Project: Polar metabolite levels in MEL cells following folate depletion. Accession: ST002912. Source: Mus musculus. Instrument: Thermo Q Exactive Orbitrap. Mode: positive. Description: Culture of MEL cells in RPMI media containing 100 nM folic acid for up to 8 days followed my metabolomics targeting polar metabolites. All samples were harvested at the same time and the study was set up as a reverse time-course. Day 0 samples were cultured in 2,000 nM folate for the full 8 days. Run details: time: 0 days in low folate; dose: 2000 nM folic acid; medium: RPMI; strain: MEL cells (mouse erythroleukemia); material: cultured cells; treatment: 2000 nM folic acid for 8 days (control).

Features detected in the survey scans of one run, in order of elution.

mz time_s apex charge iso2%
447.070 598 1.4e5 - -
420.319 598 1.4e5 - -
298.039 599 6.8e5 1 -
470.144 599 5.7e4 - -
88.076 600 4.8e5 - -
560.079 600 3.4e5 - -
285.119 600 2.8e5 - -
264.054 600 2.2e5 - -
256.013 600 2.1e5 - -
420.332 600 2.0e5 - -
280.102 600 1.9e5 - -
286.068 600 1.8e5 - -
366.024 600 1.6e5 - -
548.171 600 1.6e5 - -
369.094 600 1.4e5 - -
307.575 600 1.3e5 - -
490.177 600 1.2e5 - -
313.175 600 1.1e5 - -
277.199 600 1.1e5 - -
460.269 600 1.0e5 - -
284.032 600 1.0e5 - -
156.077 602 7.3e5 - -
116.034 602 7.0e5 - -
336.140 602 5.9e5 - -
184.104 602 3.3e5 - -
351.041 602 3.2e5 1 -
114.091 602 2.9e5 - -
72.081 602 2.9e5 - -
148.070 602 2.1e5 - -
353.119 602 1.8e5 - -
162.076 602 1.8e5 - -
122.071 602 1.3e5 - -
303.067 602 1.3e5 - -
120.065 602 1.2e5 - -
394.078 602 1.1e5 - -
279.686 602 9.9e4 - -
349.117 602 9.6e4 - -
376.043 602 7.7e4 - -
444.332 602 7.3e4 - -
269.211 602 7.2e4 - -
